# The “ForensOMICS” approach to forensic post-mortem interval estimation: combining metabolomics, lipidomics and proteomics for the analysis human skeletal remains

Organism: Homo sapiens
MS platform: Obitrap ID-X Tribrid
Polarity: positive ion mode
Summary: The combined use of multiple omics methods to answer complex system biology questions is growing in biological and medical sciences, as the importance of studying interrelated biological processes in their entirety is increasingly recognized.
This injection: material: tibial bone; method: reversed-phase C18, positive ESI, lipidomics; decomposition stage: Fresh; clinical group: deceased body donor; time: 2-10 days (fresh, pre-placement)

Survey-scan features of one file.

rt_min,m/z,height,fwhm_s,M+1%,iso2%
2.33,627.1014,5.5e5,9,23,-
2.33,888.6110,4.6e5,6,-,-
2.33,932.1360,3.3e5,5,57,-
2.34,485.2898,1.8e6,5,40,7
2.34,502.3162,1.1e6,5,37,-
2.36,463.1308,4.9e5,5,40,43
2.36,507.2714,4.0e5,5,31,-
2.36,371.1016,3.3e5,5,-,-
2.36,846.6494,2.0e6,5,45,-
2.36,508.1881,1.5e6,5,-,-
2.36,865.5945,1.5e6,3,85,-
2.36,553.7245,1.4e6,7,69,-
2.36,904.6912,1.3e6,6,-,-
2.36,568.3998,1.2e6,5,103,-
2.36,696.4518,1.1e6,5,34,-
2.36,597.7504,1.0e6,6,23,-
2.36,712.5064,9.3e5,2,-,-
2.36,583.0752,9.1e5,8,87,-
2.36,887.6080,8.2e5,6,90,-
2.36,400.3423,8.1e5,5,22,-
2.36,592.4186,8.0e5,3,-,-
2.36,563.4024,7.8e5,3,-,-
2.36,506.3597,6.6e5,6,-,-
2.36,747.5662,6.1e5,7,-,-
2.36,414.3216,5.9e5,5,-,-
2.36,901.6235,5.4e5,2,65,-
2.36,442.3529,5.1e5,3,-,-
2.36,607.0944,5.1e5,8,-,-
2.36,470.3504,4.7e5,11,-,-
2.36,578.4123,4.4e5,3,-,-
2.36,598.4190,4.2e5,7,54,-
2.36,980.6199,4.0e5,3,-,-
2.36,613.0945,3.7e5,3,-,-
2.36,415.3243,3.5e5,3,-,-
2.36,445.1201,3.5e5,5,-,-
2.36,480.3895,3.5e5,2,-,-
2.36,510.1861,3.4e5,5,-,-
2.37,666.4332,9.4e5,5,30,-
2.37,580.2913,5.1e5,6,-,-
2.39,554.3927,6.0e5,7,-,-
2.39,478.3288,5.3e5,5,-,-
2.39,1013.6529,3.3e5,3,-,-
2.40,991.6702,9.4e5,3,64,18
2.40,534.2950,6.7e5,5,-,-
2.40,572.4522,5.2e5,4,46,-
2.40,493.2383,3.4e5,4,-,-
2.40,499.4697,3.1e5,4,-,-
2.41,399.3584,4.5e5,5,-,-
2.41,674.4618,3.6e5,6,60,-
2.41,823.0745,3.2e5,5,-,-
2.42,526.3133,1.3e6,6,34,21
2.42,539.0491,8.6e5,9,-,-
2.42,1017.6861,7.4e5,3,53,-
2.42,905.6945,6.2e5,7,39,-
2.42,962.7336,5.0e5,5,42,-
2.45,524.7084,8.5e5,6,50,-
2.45,539.3836,7.4e5,9,69,-
2.45,509.6986,5.0e5,7,116,-
2.45,398.3269,3.3e5,7,-,-
2.46,778.0450,1.8e6,8,21,-
2.46,454.2931,9.4e5,6,28,-
2.46,372.3478,9.0e5,6,-,-
2.46,352.3212,5.2e5,7,23,-
2.46,757.0350,4.9e5,7,-,-
2.46,876.5866,3.9e5,7,78,-
2.49,548.3707,1.5e6,6,28,-
2.49,854.5741,5.7e5,5,80,-
2.49,360.3626,4.4e5,5,23,-
2.49,519.4053,4.3e5,8,-,-
2.50,650.4388,7.7e5,7,37,-
2.50,356.3525,6.4e5,6,-,-
2.50,808.5682,5.5e5,6,39,-
2.50,556.4592,5.4e5,5,29,-
2.50,832.5619,4.6e5,9,90,-
2.51,424.3636,2.0e6,6,25,-
2.51,452.3949,1.1e6,5,27,-
2.51,368.3529,4.4e5,5,33,-
2.51,407.3371,3.6e5,7,-,-
2.51,548.4257,3.5e5,5,62,-
2.51,428.3735,3.3e5,6,-,-
2.51,416.3738,3.2e5,14,-,-
2.52,480.3088,1.3e6,6,25,-
2.52,357.3477,3.9e5,5,-,-
2.55,810.5480,4.3e5,6,97,-
2.55,638.9727,3.1e5,9,-,-
2.56,448.3634,9.1e5,4,24,-
2.56,380.3376,7.0e5,8,24,-
2.56,420.3323,6.9e5,5,24,-
2.56,788.5365,4.6e5,6,41,-
2.56,456.2302,4.1e5,6,-,-
2.57,408.3687,9.6e5,5,22,-
2.57,363.3106,8.7e5,7,18,-
2.57,506.3603,1.1e6,6,31,-
2.57,760.5777,4.9e5,7,39,-
2.57,695.1468,4.2e5,6,80,-
2.58,680.8058,3.5e5,9,74,-
2.59,716.5513,5.6e5,6,41,-
2.60,582.2068,1.7e6,5,56,40
2.60,556.3971,7.1e5,7,-,-
2.60,480.3682,3.9e5,13,34,-
2.60,698.5198,3.8e5,10,48,-
2.60,504.3427,3.7e5,4,-,-
2.60,789.0377,3.1e5,7,-,-
2.61,371.1017,1.1e6,5,28,23
2.61,651.1209,7.7e5,6,-,-
2.61,665.7965,3.9e5,10,119,-
2.61,680.4737,3.6e5,9,-,-
2.61,766.5225,3.5e5,7,74,-
2.62,554.1755,1.0e6,6,43,27
2.62,530.3577,3.8e5,6,34,-
2.65,438.2981,1.7e6,7,22,-
2.65,518.3686,1.1e6,5,40,10
2.67,1140.8176,1.3e6,4,72,21
2.67,1184.8435,1.1e6,6,64,22
2.67,636.4453,8.6e5,7,119,-
2.67,672.5254,7.6e5,8,-,-
2.67,945.6504,6.5e5,5,114,-
2.67,651.4550,5.9e5,7,-,-
2.67,523.3241,5.3e5,6,22,-
2.67,364.3423,4.9e5,13,-,-
2.67,967.6636,4.0e5,7,123,-
2.67,536.3704,3.1e5,10,-,-
2.68,621.7697,9.9e5,7,120,-
2.68,744.5105,4.0e5,5,59,-
2.69,464.3136,6.5e5,7,28,-
2.69,354.2793,4.9e5,5,-,-
2.70,901.6240,1.2e6,7,-,-
2.70,607.4289,1.2e6,8,-,-
2.70,628.4988,9.4e5,6,36,-
2.70,923.6369,9.2e5,5,99,-
2.70,1097.7942,7.3e5,7,-,-
2.73,1096.7910,1.4e6,7,-,-
2.73,607.0943,1.0e6,7,31,-
2.73,902.1255,9.2e5,7,56,-
2.73,607.7632,6.3e5,8,-,-
2.74,879.6105,1.5e6,7,85,-
2.74,1052.7647,1.5e6,6,54,22
2.74,428.3735,4.4e5,5,25,-
2.74,554.4622,3.7e5,12,-,-
2.75,592.4191,1.2e6,7,96,-
2.75,857.5977,1.9e6,8,46,8
2.75,584.4728,9.6e5,10,-,-
2.76,577.7435,1.4e6,9,94,-
2.77,608.3229,3.4e5,7,40,-
2.78,858.0993,1.6e6,8,25,-
2.81,563.0683,1.5e6,9,94,-
2.81,354.3368,4.1e5,5,29,-
2.82,568.4002,4.1e5,15,-,-
2.83,548.3932,1.9e6,7,101,-
2.83,1008.7387,1.5e6,7,58,24
2.83,540.4468,1.4e6,6,27,-
2.83,358.3683,8.5e5,5,19,-
2.83,534.3870,8.0e5,8,-,-
2.83,703.5394,8.0e5,11,-,-
2.83,772.6134,4.0e5,3,-,-
2.83,534.7209,3.9e5,6,-,-
2.83,805.5735,3.1e5,8,87,-
2.88,533.7178,1.8e6,6,87,-
2.88,920.6863,1.7e6,7,52,12
2.88,519.0426,1.4e6,6,94,-
2.88,400.3790,1.0e6,6,27,-
2.88,469.3610,9.3e5,7,51,-
2.88,504.3063,3.8e5,6,31,-
2.88,504.3672,3.8e5,8,-,-
2.88,704.5426,3.5e5,4,-,-
2.91,761.5476,4.3e5,9,92,-
2.91,783.5618,3.1e5,7,-,-
2.92,528.4264,3.4e5,7,31,-
2.95,712.5710,3.2e5,8,-,-
2.96,832.6345,1.8e6,6,-,-
2.96,717.5221,8.1e5,6,58,-
2.96,739.5358,5.1e5,6,88,-
2.96,385.3793,4.9e5,6,25,-
2.96,408.3087,3.8e5,5,33,-
2.96,504.7018,3.4e5,5,-,-
2.99,508.3759,9.8e5,6,33,-
2.99,833.6378,9.2e5,6,-,-
2.99,371.1017,6.5e5,5,25,12
2.99,554.4407,4.4e5,8,-,-
2.99,684.5399,3.9e5,7,-,-
2.99,713.0090,3.2e5,5,-,-
3.00,656.2258,1.7e6,5,53,37
3.00,790.5544,3.3e5,12,-,-
3.02,788.6087,1.4e6,6,49,-
3.02,695.5101,3.8e5,5,87,-
3.02,436.3999,3.4e5,6,24,-
3.03,538.3868,3.7e5,7,-,-
3.05,367.3325,3.8e5,5,26,-
3.05,673.9982,3.4e5,6,-,-
3.07,744.5825,1.3e6,8,47,-
3.12,835.5846,1.7e6,2,-,-
3.12,571.4603,1.4e6,2,-,-
3.12,659.5125,1.4e6,2,-,-
3.12,510.4362,1.3e6,2,-,-
3.12,834.6132,1.2e6,2,27,-
3.12,1036.7683,1.1e6,2,-,-
3.12,799.5571,1.1e6,2,46,-
3.12,466.4102,1.0e6,2,-,-
3.12,992.7426,1.0e6,2,60,-
3.12,822.0710,9.2e5,2,-,-
3.12,1080.7959,9.0e5,2,41,-
3.12,629.4696,8.9e5,2,46,-
3.12,904.6911,8.8e5,2,-,-
3.12,1124.8228,8.7e5,2,76,-
3.12,880.1122,8.7e5,2,79,-
3.12,651.4833,8.3e5,2,67,-
3.12,1052.7635,8.2e5,2,-,-
3.12,734.5209,8.2e5,2,45,-
3.12,673.4956,8.1e5,3,-,-
3.12,584.4730,7.8e5,2,-,-
3.12,546.4360,7.6e5,6,-,-
3.12,860.6649,7.6e5,2,-,-
3.12,628.4989,7.6e5,2,-,-
3.12,443.3357,7.5e5,2,21,-
3.12,878.6380,7.3e5,3,-,-
3.12,487.3609,6.8e5,3,-,-
3.12,901.6246,6.7e5,3,94,-
3.12,524.4517,6.5e5,2,34,-
3.12,816.6400,6.2e5,3,-,-
3.12,575.4127,6.2e5,3,-,-
3.12,964.7120,6.0e5,2,57,-
3.12,672.4900,6.0e5,3,-,-
3.12,570.4200,6.0e5,2,-,-
3.12,920.6855,5.7e5,3,-,-
3.12,858.5988,5.6e5,2,-,-
3.12,710.5559,5.5e5,3,45,-
3.12,672.5256,5.5e5,2,-,-
3.12,778.5466,5.4e5,2,-,-
3.12,620.4363,5.4e5,2,-,-
3.12,844.0836,5.3e5,2,-,-
3.12,658.4741,5.3e5,2,-,-
3.12,791.5922,5.3e5,2,-,-
3.12,702.5012,5.1e5,2,-,-
3.12,689.5236,5.1e5,2,-,-
3.12,716.5160,5.1e5,2,-,-
3.12,518.4049,4.9e5,6,42,-
3.12,531.3867,4.8e5,3,-,-
3.12,923.6356,4.8e5,3,-,-
3.12,854.6327,4.8e5,2,66,-
3.12,760.5409,4.8e5,2,-,-
3.12,421.3528,4.7e5,2,-,-
3.12,1140.8178,4.6e5,2,73,-
3.12,777.5765,4.6e5,3,-,-
3.12,1009.7392,4.6e5,2,-,-
3.12,724.5351,4.5e5,3,-,-
3.12,716.5508,4.5e5,2,-,-
3.12,523.3604,4.5e5,5,-,-
3.12,582.4937,4.4e5,3,-,-
3.12,664.4625,4.4e5,2,-,-
3.12,392.3740,4.3e5,3,-,-
3.12,1184.8424,4.1e5,3,81,-
3.12,866.0979,4.1e5,2,71,-
3.12,497.4244,4.0e5,3,-,-
3.12,815.0762,4.0e5,3,-,-
3.12,684.5621,4.0e5,3,-,-
3.12,519.3734,3.9e5,6,-,-
3.12,521.3815,3.8e5,2,-,-
3.12,760.5772,3.7e5,3,39,-
3.12,640.5357,3.7e5,2,-,-
3.12,698.5193,3.6e5,9,55,-
3.12,728.5880,3.6e5,3,-,-
3.12,740.5313,3.6e5,2,-,-
3.12,495.3655,3.5e5,3,-,-
3.12,909.6189,3.5e5,3,102,-
3.12,694.5603,3.5e5,2,-,-
3.12,429.3189,3.4e5,4,-,-
3.12,393.3481,3.4e5,3,-,-
3.12,816.5736,3.4e5,3,-,-
3.12,945.6512,3.3e5,2,42,-
3.12,536.4059,3.2e5,9,-,-
3.12,888.1101,3.2e5,6,-,-
3.12,788.5420,3.1e5,3,-,-
3.12,668.9832,3.1e5,2,-,-
3.12,517.3709,3.1e5,4,-,-
3.18,656.5306,1.1e6,4,39,-
3.18,452.5193,8.9e5,6,33,-
3.18,572.4528,5.7e5,10,-,-
3.18,544.4206,5.6e5,11,-,-
3.18,1052.7632,4.3e5,2,-,-
3.18,905.6949,3.9e5,2,-,-
3.18,607.4579,3.8e5,4,-,-
3.18,754.5453,3.1e5,5,-,-
3.18,544.4571,3.1e5,5,-,-
3.21,572.9330,6.9e5,7,-,-
3.21,585.4425,3.6e5,9,51,-
3.21,607.9591,3.1e5,5,-,-
3.25,572.4314,1.9e6,5,8,-
3.25,436.3998,1.3e6,6,-,-
3.25,1129.7772,4.4e5,5,59,-
3.25,622.4392,3.7e5,5,-,-
3.25,575.4131,3.6e5,6,-,-
3.25,619.4397,3.5e5,7,-,-
3.25,728.5298,3.4e5,12,-,-
3.25,531.3864,3.4e5,9,-,-
3.25,573.4554,3.1e5,9,-,-
3.26,524.4308,1.6e6,6,34,-
3.26,391.3424,8.5e5,6,-,-
3.26,549.3760,3.4e5,5,-,-
3.26,1085.7516,3.2e5,6,-,-
3.28,501.3554,1.3e6,5,30,-
3.29,691.5112,1.2e6,5,-,-
3.29,665.4961,9.5e5,6,49,-
3.29,665.4603,9.0e5,3,34,-
3.29,612.5041,8.1e5,6,43,-
3.29,443.3353,6.0e5,5,-,-
3.29,707.5051,5.3e5,3,40,-
3.29,487.3609,5.0e5,6,-,-
3.29,660.5408,3.3e5,11,61,-
3.29,473.3451,3.3e5,7,-,-
3.29,437.4031,3.2e5,6,-,-
3.31,660.5077,3.1e5,4,-,-
3.32,688.4986,1.5e6,6,-,-
3.32,693.4544,9.6e5,4,39,-
3.32,503.3710,6.0e5,5,-,-
3.32,692.5147,5.8e5,5,-,-
3.32,542.4416,5.3e5,7,36,-
3.32,682.5254,3.1e5,9,-,-
3.33,716.5291,1.5e6,5,47,16
3.33,552.4019,4.6e5,6,41,-
3.33,714.5872,9.0e5,6,38,-
3.33,686.5559,8.0e5,13,46,-
3.33,688.5712,6.1e5,7,38,-
3.33,714.5508,4.9e5,6,49,-
3.33,463.3788,4.9e5,7,-,-
3.33,843.5851,4.9e5,16,-,-
3.33,1041.7253,4.2e5,4,-,-
3.33,742.5462,4.1e5,10,46,-
3.33,712.5712,4.0e5,8,41,-
3.34,568.4782,5.4e5,7,-,-
3.36,507.3661,4.9e5,13,-,-
3.36,714.5144,4.6e5,7,51,-
3.37,531.4449,4.2e5,9,-,-
3.37,694.5613,3.8e5,9,37,-
3.40,530.4413,1.2e6,9,-,-
3.40,502.4106,4.4e5,9,41,-
3.44,524.4522,3.7e5,7,-,-
3.44,484.3802,3.4e5,8,35,-
3.45,686.5186,3.5e5,15,-,-
3.47,483.3768,1.7e6,8,54,-
3.49,556.4572,1.9e6,9,34,-
3.49,528.4262,6.6e5,9,41,-
3.50,950.7248,3.9e5,8,-,-
3.51,533.3815,6.9e5,10,48,-
3.52,777.5436,1.3e6,3,-,-
3.52,422.3845,1.1e6,4,-,-
3.52,792.5627,8.2e5,6,-,-
3.52,901.6247,5.5e5,4,-,-
3.52,461.3637,5.5e5,6,44,-
3.52,364.3424,5.2e5,18,-,-
3.52,445.1204,4.7e5,5,34,-
3.52,708.5408,4.4e5,16,-,-
3.52,480.3899,4.1e5,3,-,-
3.52,880.6133,3.7e5,2,54,-
3.52,761.5470,3.6e5,3,49,-
3.52,636.7802,3.6e5,4,-,-
3.52,550.2353,3.5e5,3,44,-
3.52,712.5361,3.5e5,8,46,-
3.57,835.5850,1.2e6,6,-,-
3.57,496.4212,1.1e6,2,32,-
3.57,378.3584,1.0e6,3,-,-
3.57,510.4364,1.0e6,2,27,-
3.57,466.4104,9.7e5,2,32,-
3.57,857.5980,9.5e5,2,-,-
3.57,601.4711,8.3e5,2,19,-
3.57,747.5666,6.4e5,2,-,-
3.57,554.4624,6.1e5,2,28,-
3.57,480.4261,6.0e5,3,39,-
3.57,548.3932,6.0e5,19,-,-
3.57,822.0714,5.9e5,4,-,-
3.57,902.1260,4.9e5,2,-,-
3.57,716.5520,4.6e5,2,41,-
3.57,876.6608,4.3e5,2,-,-
3.57,830.6332,4.2e5,8,-,-
3.57,760.5409,4.1e5,4,-,-
3.57,791.5927,3.9e5,16,-,-
3.57,452.2866,3.8e5,3,-,-
3.57,598.4886,3.7e5,2,-,-
3.57,1140.8188,3.7e5,2,-,-
3.57,568.4004,3.7e5,19,-,-
3.57,436.3635,3.7e5,28,-,-
3.57,621.7697,3.6e5,4,-,-
3.57,508.4570,3.6e5,2,-,-
3.57,946.1524,3.2e5,3,-,-
3.57,922.6664,3.1e5,8,-,-
3.61,884.6693,4.0e5,6,-,-
3.63,700.5351,1.7e6,8,42,-
3.63,672.5028,1.1e6,7,-,-
3.63,856.6492,5.3e5,9,-,-
3.63,698.5554,3.2e5,12,43,-
3.67,436.3999,4.2e5,11,18,-
3.72,420.4052,4.9e5,6,-,-
3.74,962.6701,1.8e6,4,55,17
3.74,391.2849,1.6e6,4,30,-
3.74,694.5607,1.6e6,5,52,-
3.74,726.5512,1.4e6,4,41,16
3.74,934.6385,1.3e6,7,66,28
3.74,836.5876,8.2e5,2,-,-
3.74,668.5449,8.0e5,5,35,-
3.74,698.5195,7.9e5,15,-,-
3.74,375.3475,7.4e5,6,21,-
